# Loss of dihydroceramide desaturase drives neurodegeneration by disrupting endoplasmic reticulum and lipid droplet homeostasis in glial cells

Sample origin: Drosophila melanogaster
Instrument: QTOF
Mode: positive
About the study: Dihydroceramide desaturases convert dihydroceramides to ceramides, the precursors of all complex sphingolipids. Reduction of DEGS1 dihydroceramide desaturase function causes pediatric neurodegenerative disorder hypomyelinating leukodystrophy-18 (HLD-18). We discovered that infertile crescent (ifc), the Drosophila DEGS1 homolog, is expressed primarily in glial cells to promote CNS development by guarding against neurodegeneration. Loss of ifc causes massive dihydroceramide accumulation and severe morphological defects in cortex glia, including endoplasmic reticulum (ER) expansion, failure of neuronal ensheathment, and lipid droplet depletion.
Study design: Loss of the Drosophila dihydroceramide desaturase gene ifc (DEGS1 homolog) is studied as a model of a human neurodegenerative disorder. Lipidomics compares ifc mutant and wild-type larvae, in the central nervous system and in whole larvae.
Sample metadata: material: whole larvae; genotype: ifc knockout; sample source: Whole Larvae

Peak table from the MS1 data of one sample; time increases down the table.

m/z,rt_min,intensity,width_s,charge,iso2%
374.917,1.01,6.8e3,39,-,-
390.883,1.01,2.1e3,33,-,-
550.881,1.02,7.4e3,38,-,-
1296.389,1.02,3.1e3,10,-,-
109.075,1.02,1.2e3,27,-,-
1053.546,1.03,5.6e3,6,-,-
1296.208,1.03,4.2e3,9,-,-
983.772,1.03,3.9e3,5,1,76
1134.426,1.03,3.0e3,4,-,-
1188.268,1.03,2.6e3,5,-,-
412.866,1.03,2.6e3,36,-,-
1053.334,1.03,2.4e3,6,2,-
1138.896,1.03,2.3e3,5,-,-
1188.025,1.03,1.9e3,4,-,-
983.575,1.04,6.1e3,6,1,-
1134.664,1.04,5.2e3,7,-,-
1054.975,1.04,4.1e3,7,1,-
922.164,1.04,3.9e3,6,-,-
984.714,1.04,3.8e3,6,1,-
1260.554,1.04,3.7e3,7,-,-
1386.409,1.04,3.5e3,8,-,-
984.904,1.04,3.0e3,6,-,-
1056.403,1.04,2.9e3,6,-,-
1229.218,1.04,2.4e3,4,-,-
1136.355,1.04,2.4e3,7,-,-
792.789,1.04,2.3e3,32,-,-
1055.400,1.04,2.3e3,6,-,-
1139.055,1.04,1.9e3,4,-,-
1262.464,1.04,1.8e3,5,-,-
1298.202,1.04,1.8e3,5,-,-
1135.589,1.04,1.7e3,5,-,-
983.908,1.04,1.7e3,4,-,-
1426.029,1.04,1.7e3,2,-,-
1262.371,1.04,1.7e3,8,-,-
1144.715,1.04,1.5e3,30,-,-
1190.106,1.04,1.4e3,3,-,-
1053.610,1.04,6.7e3,4,-,-
983.508,1.04,6.5e3,7,-,-
1053.687,1.04,6.2e3,6,1,-
983.376,1.04,5.2e3,6,3,-
